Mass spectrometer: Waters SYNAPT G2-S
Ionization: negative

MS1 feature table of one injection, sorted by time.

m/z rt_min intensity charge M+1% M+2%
409.148 5.91 2.8e3 - - -
265.106 5.91 2.7e3 - - -
505.224 5.91 2.0e3 - - -
413.144 5.97 3.7e4 - - -
345.155 5.97 2.8e4 - - -
199.098 5.97 1.6e4 - - -
477.233 5.97 1.2e4 - - -
385.186 5.97 1.2e4 - - -
537.233 5.97 1.1e4 - - -
449.202 5.97 7.5e3 - - -
429.072 5.97 4.3e3 - - -
162.023 5.97 3.1e3 - - -
259.155 5.97 3.0e3 - - -
349.150 5.97 2.4e3 - - -
541.264 6.05 2.2e5 1 25 6
445.207 6.05 9.2e4 1 20 -
363.202 6.05 2.6e4 - - -
317.124 6.05 1.9e4 - - -
609.251 6.05 1.3e4 1 29 -
427.160 6.05 1.2e4 1 27 -
183.103 6.05 1.2e4 - - -
259.181 6.05 1.1e4 - - -
479.228 6.05 8.1e3 - - -
361.150 6.05 8.1e3 1 25 -
513.194 6.05 7.5e3 - - -
297.134 6.05 7.0e3 - - -
443.192 6.05 6.8e3 1 23 -
269.175 6.05 5.6e3 - - -
281.103 6.05 4.5e3 - - -
452.191 6.11 4.6e5 - - -
383.153 6.11 3.7e5 1 18 6
431.228 6.11 5.0e4 1 21 -
411.201 6.11 4.6e4 1 21 -
426.194 6.11 1.8e4 - - -
439.160 6.11 1.6e4 - - -
411.165 6.11 6.7e3 - - -
453.172 6.11 5.8e3 - - -
407.192 6.11 4.9e3 - - -
479.189 6.11 3.7e3 - - -
499.215 6.11 3.7e3 - - -
403.159 6.11 3.3e3 - - -
425.143 6.11 3.2e3 - - -
336.149 6.11 3.1e3 - - -
454.178 6.11 2.9e3 - - -
199.134 6.11 2.5e3 - - -
453.138 6.11 2.2e3 - - -
201.113 6.19 4.6e4 - - -
355.104 6.19 4.3e4 - - -
431.191 6.19 2.0e4 1 24 -
223.096 6.19 8.2e3 - - -
246.075 6.19 6.3e3 2 26 -
377.181 6.19 4.6e3 - - -
185.118 6.19 4.3e3 - - -
387.201 6.19 4.0e3 - - -
538.235 6.19 3.9e3 - - -
179.108 6.19 3.6e3 - - -
409.185 6.19 3.5e3 1 35 -
475.218 6.19 2.5e3 - - -
455.155 6.19 2.2e3 - - -
462.176 6.25 7.3e4 1 22 -
165.979 6.25 2.2e4 - - -
231.033 6.25 1.8e4 - - -
527.284 6.25 1.4e4 - - -
447.222 6.25 7.8e3 1 19 -
476.155 6.25 6.5e3 - - -
267.123 6.25 4.8e3 - - -
548.306 6.25 4.8e3 - - -
253.144 6.25 4.5e3 - - -
520.221 6.25 3.8e3 - - -
357.155 6.25 2.8e3 - - -
344.154 6.25 2.4e3 - - -
433.207 6.31 1.9e5 1 17 -
525.269 6.31 1.6e5 1 27 -
213.113 6.31 1.3e5 - - -
483.259 6.31 2.5e4 - - -
455.189 6.31 2.2e4 - - -
235.095 6.31 1.9e4 - - -
448.161 6.31 1.6e4 - - -
425.180 6.31 8.4e3 1 23 -
429.193 6.31 5.8e3 - - -
405.176 6.31 4.5e3 - - -
473.201 6.31 2.4e3 - - -
352.085 6.39 7.8e5 - - -
539.249 6.39 2.5e5 1 25 -
272.129 6.39 1.5e5 1 14 -
523.253 6.39 1.1e4 1 33 -
415.233 6.39 9.4e3 - - -
413.180 6.39 5.5e3 - - -
271.121 6.39 3.3e3 - - -
155.108 6.39 3.0e3 - - -
295.166 6.39 2.1e3 - - -
481.243 6.45 5.9e5 1 23 -
464.301 6.45 6.4e4 - - -
341.124 6.45 3.7e4 1 17 -
165.092 6.45 1.9e4 - - -
823.372 6.45 1.4e4 - - -
409.110 6.45 6.7e3 - - -
273.171 6.45 6.0e3 - - -
257.139 6.45 4.0e3 - - -
422.127 6.45 3.0e3 - - -
311.149 6.45 2.6e3 - - -
377.217 6.45 2.4e3 - - -
512.258 6.45 2.4e3 - - -
295.155 6.45 2.1e3 - - -
385.168 6.53 5.7e4 1 19 48
474.175 6.53 2.4e4 1 30 -
735.358 6.53 2.2e4 - - -
225.113 6.53 1.7e4 - - -
429.175 6.53 1.3e4 - - -
424.143 6.53 1.3e4 1 27 -
624.336 6.53 8.9e3 - - -
439.160 6.53 8.3e3 - - -
477.212 6.53 5.1e3 - - -
247.095 6.53 4.6e3 - - -
463.254 6.53 4.3e3 - - -
407.279 6.53 3.9e3 - - -
403.196 6.53 3.5e3 - - -
417.176 6.53 3.3e3 - - -
469.170 6.53 2.5e3 - - -
485.237 6.53 2.4e3 - - -
533.293 6.53 2.1e3 - - -
369.173 6.59 2.5e5 1 18 -
343.139 6.59 1.9e5 1 15 -
479.227 6.59 1.8e5 1 23 -
389.180 6.59 6.8e4 1 17 -
640.332 6.59 5.5e4 - - -
411.201 6.59 5.3e4 1 20 -
175.025 6.59 4.6e4 1 7 -
525.269 6.59 4.0e4 1 28 -
329.159 6.59 3.7e4 1 16 -
113.024 6.59 3.6e4 1 5 -
527.283 6.59 3.1e4 1 27 -
411.126 6.59 2.8e4 - - -
167.108 6.59 2.7e4 - - -
426.158 6.59 2.3e4 - - -
443.191 6.59 1.5e4 - - -
383.152 6.59 1.4e4 - - -
581.258 6.59 1.1e4 - - -
505.263 6.59 9.3e3 - - -
547.215 6.59 6.9e3 - - -
757.342 6.59 5.8e3 - - -
629.351 6.59 4.6e3 - - -
181.123 6.59 2.6e3 - - -
373.185 6.59 2.3e3 - - -
626.352 6.59 2.0e3 - - -
467.190 6.68 3.0e4 - - -
643.365 6.68 1.5e4 - - -
354.083 6.68 1.1e4 - - -
331.139 6.68 9.8e3 - - -
215.128 6.68 8.1e3 - - -
364.084 6.68 4.5e3 - - -
281.139 6.68 3.4e3 - - -
483.184 6.68 3.4e3 - - -
551.244 6.68 2.9e3 - - -
469.202 6.68 2.4e3 - - -
419.191 6.68 2.4e3 - - -
531.278 6.68 2.1e3 - - -
526.245 6.73 3.5e5 1 25 -
427.195 6.73 7.7e4 1 21 -
528.258 6.73 6.9e4 1 24 -
415.196 6.73 3.9e4 1 20 -
350.069 6.73 3.5e4 - - -
461.218 6.73 2.3e4 - - -
227.128 6.73 1.9e4 - - -
532.309 6.73 1.5e4 - - -
622.320 6.73 1.3e4 - - -
549.229 6.73 1.2e4 - - -
249.111 6.73 1.1e4 - - -
550.233 6.73 8.0e3 - - -
440.172 6.73 8.0e3 - - -
441.174 6.73 7.6e3 - - -
495.182 6.73 6.6e3 - - -
305.159 6.73 5.7e3 - - -
319.139 6.73 5.2e3 - - -
346.167 6.73 4.8e3 - - -
437.178 6.73 4.7e3 - - -
263.627 6.73 4.1e3 - - -
232.058 6.73 2.9e3 - - -
435.221 6.79 4.0e4 - - -
481.205 6.79 3.1e4 - - -
316.118 6.79 1.9e4 - - -
271.154 6.79 1.6e4 - - -
413.216 6.79 1.5e4 1 21 49
193.035 6.79 1.2e4 - - -
438.157 6.79 1.1e4 - - -
611.339 6.79 7.8e3 - - -
457.205 6.79 7.4e3 1 22 -
733.340 6.79 5.2e3 - - -
462.283 6.79 4.5e3 1 43 -
267.159 6.79 3.8e3 - - -
280.621 6.79 3.5e3 2 55 -
405.211 6.79 3.3e3 - - -
276.126 6.79 2.4e3 - - -
519.314 6.79 2.1e3 - - -
331.175 6.88 1.6e6 - - -
613.356 6.88 8.1e4 1 31 -
565.298 6.88 3.2e4 1 29 -
509.273 6.88 3.1e4 1 27 -
429.211 6.88 1.9e4 1 23 -
488.190 6.88 1.1e4 1 51 -
371.187 6.88 6.0e3 - - -
507.258 6.88 5.4e3 - - -
459.220 6.88 5.0e3 - - -
583.272 6.88 4.9e3 - - -
313.164 6.88 3.7e3 - - -
497.199 6.88 2.9e3 - - -
333.153 6.88 2.2e3 - - -
297.182 6.88 2.1e3 - - -
339.179 6.88 2.0e3 - - -
567.314 6.94 1.6e5 1 28 -
583.309 6.94 5.5e4 - - -
463.231 6.94 4.8e4 1 23 -
589.296 6.94 2.1e4 - - -
495.220 6.94 2.0e4 - - -
367.138 6.94 1.7e4 - - -
446.289 6.94 1.3e4 - - -
430.178 6.94 8.5e3 - - -
641.350 6.94 7.4e3 - - -
377.180 6.94 7.3e3 - - -
213.149 6.94 4.7e3 - - -
401.216 6.94 4.3e3 - - -
531.220 6.94 4.0e3 - - -
431.227 6.94 3.9e3 - - -
467.261 6.94 2.7e3 - - -
367.157 7.02 5.8e5 1 17 6
469.224 7.02 9.0e4 1 25 5
511.288 7.02 1.5e4 - - -
287.611 7.02 1.3e4 2 28 -
238.077 7.02 1.3e4 2 27 -
464.300 7.02 8.9e3 - - -
211.134 7.02 7.3e3 - - -
539.284 7.02 4.9e3 - - -
625.353 7.02 3.2e3 - - -
241.144 7.02 2.8e3 - - -
343.175 7.02 2.1e3 - - -
497.272 7.02 2.1e3 - - -
528.261 7.08 3.8e5 1 25 8
345.154 7.08 1.0e5 - - -
417.211 7.08 6.6e4 1 19 -
391.196 7.08 4.1e4 - - -
627.372 7.08 3.4e4 1 35 -
461.238 7.08 2.5e4 - - -
193.035 7.08 2.0e4 - - -
413.141 7.08 1.6e4 - - -
509.237 7.08 7.5e3 1 32 -
487.252 7.08 6.7e3 1 23 -
399.183 7.08 2.5e3 - - -
465.248 7.16 5.6e5 1 22 -
378.101 7.16 3.1e5 1 17 -
533.235 7.16 4.1e4 1 28 -
298.144 7.16 4.0e4 1 20 -
405.263 7.16 1.1e4 1 26 -
389.180 7.16 1.1e4 - - -
245.066 7.16 5.6e3 2 27 -
419.227 7.16 3.0e3 - - -
183.102 7.16 2.8e3 - - -
433.242 7.16 2.0e3 - - -
369.174 7.22 1.3e6 1 18 -
437.160 7.22 4.3e4 - - -
509.274 7.22 2.9e4 - - -
224.061 7.22 2.5e4 2 23 -
607.346 7.22 1.1e4 1 32 -
455.227 7.22 9.0e3 1 30 -
439.194 7.22 7.4e3 - - -
394.131 7.22 4.9e3 - - -
463.253 7.22 4.3e3 - - -
225.061 7.22 4.1e3 2 21 -
421.225 7.22 3.1e3 1 33 -
162.023 7.22 2.8e3 - - -
351.162 7.22 2.5e3 1 22 -
345.191 7.22 2.4e3 - - -
471.241 7.27 2.9e5 1 22 7
511.253 7.27 2.4e4 - - -
563.282 7.27 2.1e4 - - -
493.223 7.27 1.8e4 - - -
410.199 7.27 8.7e3 - - -
243.160 7.27 3.9e3 - - -
443.227 7.27 3.5e3 - - -
297.170 7.27 2.4e3 - - -
446.290 7.35 6.1e4 - - -
444.274 7.35 2.1e4 1 31 -
498.288 7.35 1.5e4 - - -
499.290 7.35 1.4e4 1 28 7
467.262 7.35 1.0e4 - - -
515.283 7.35 3.9e3 - - -
299.185 7.35 3.0e3 - - -
495.258 7.35 2.1e3 - - -
489.269 7.41 4.2e4 - - -
359.170 7.41 4.8e3 - - -
340.211 7.41 3.2e3 - - -
445.243 7.41 3.1e3 1 28 -
471.259 7.41 3.0e3 - - -
255.160 7.41 2.9e3 - - -
609.360 7.41 2.0e3 - - -
407.279 7.49 3.3e4 - - -
453.212 7.49 1.8e4 - - -
441.212 7.49 1.7e4 1 21 -
567.315 7.49 1.3e4 - - -
477.260 7.49 6.5e3 - - -
371.189 7.49 4.4e3 - - -
335.185 7.49 3.6e3 - - -
565.300 7.49 3.3e3 - - -
509.198 7.49 2.4e3 - - -
512.268 7.55 2.9e5 1 27 8
471.242 7.55 1.1e5 1 24 7
534.250 7.55 4.3e4 1 30 10
395.207 7.55 2.6e4 1 22 -
183.139 7.55 4.9e3 - - -
463.194 7.55 3.1e3 1 30 -
448.305 7.63 3.2e4 1 29 -
516.292 7.63 4.2e3 - - -
381.227 7.63 3.3e3 - - -
197.155 7.63 2.3e3 - - -
369.173 7.69 7.4e3 - - -
611.379 7.69 3.4e3 - - -
279.614 7.69 2.8e3 2 34 -
393.191 7.69 2.2e3 - - -
391.284 7.75 2.9e4 - - -
293.178 7.75 6.5e3 1 16 -
465.248 7.75 5.5e3 - - -
325.183 7.83 1.2e4 1 27 11
288.619 7.83 1.0e4 2 37 -
493.279 7.83 8.0e3 - - -
591.351 7.83 3.7e3 - - -
397.222 7.88 3.6e4 1 20 2
465.209 7.88 6.0e3 1 23 -
411.201 7.96 3.0e4 - - -
175.025 7.96 4.1e3 - - -
453.230 8.10 3.5e3 - - -
447.237 8.16 2.5e4 1 25 -
515.224 8.16 4.4e3 - - -
391.284 8.21 1.2e5 - - -
455.246 8.29 2.4e4 1 28 15
477.228 8.29 2.5e3 - - -
315.253 8.35 3.1e3 - - -
299.259 9.15 1.2e4 1 19 -
367.246 9.15 1.9e3 - - -
339.199 9.22 1.0e4 1 22 9
265.147 9.22 3.1e3 1 17 -
311.201 9.28 3.4e4 - - -
117.929 9.50 2.3e3 - - -
307.194 9.50 2.0e3 1 17 -
116.929 9.56 1.8e4 - - -
194.906 9.56 2.2e3 - - -
327.126 9.62 3.7e4 - - -
165.979 9.62 8.8e3 1 13 11
299.259 9.62 3.0e3 - - -
427.177 9.62 2.5e3 - - -
337.204 9.70 2.2e3 1 19 -
341.142 9.75 2.1e3 - - -
144.923 10.03 3.6e3 - - -
355.157 10.17 1.1e4 1 29 -
265.904 10.17 4.2e3 1 20 -
205.937 10.17 2.7e3 1 24 -
265.147 10.30 2.6e4 1 13 6
100.934 10.30 6.5e3 - - -
297.152 10.36 9.9e3 1 21 6
383.189 10.77 6.2e3 1 29 -
311.168 12.78 3.4e4 1 18 5
279.163 12.78 5.3e3 1 17 6
309.174 12.83 4.4e3 1 23 -
379.155 12.83 2.9e3 1 23 -
134.895 13.17 3.9e3 - - -
348.894 13.25 2.4e3 - - -
652.791 13.25 2.2e3 - - -
263.877 13.25 2.1e3 - - -
248.960 13.30 3.5e4 - - -
112.986 13.30 3.1e4 - - -
316.947 13.30 2.4e4 - - -
180.973 13.30 1.0e4 1 5 -
484.869 13.30 5.8e3 - - -
264.934 13.30 5.2e3 1 9 -
704.804 13.30 4.6e3 - - -
636.817 13.30 3.7e3 1 13 27
416.882 13.30 3.6e3 1 10 -
788.764 13.30 3.4e3 - - -
568.830 13.30 3.1e3 - - -
720.778 13.30 2.8e3 1 24 -
306.918 13.30 2.5e3 - - -
500.842 13.30 2.4e3 - - -
804.738 13.30 2.1e3 - - -
325.184 13.44 2.8e3 1 21 -
288.619 13.50 2.2e3 - - -
116.928 13.58 2.9e4 - - -
224.061 13.58 4.6e3 2 23 -
280.621 13.58 2.8e3 2 27 -
117.929 13.58 2.7e3 - - -
145.931 13.77 1.6e4 1 7 1
235.926 13.77 8.2e3 1 7 3
352.852 13.77 5.7e3 - - -
101.941 13.77 5.4e3 - - -
420.839 13.77 3.6e3 1 13 -
262.857 13.77 2.5e3 - - -
207.931 13.77 2.4e3 - - -
151.923 13.83 3.6e3 1 5 -
356.829 13.83 2.4e3 1 23 -
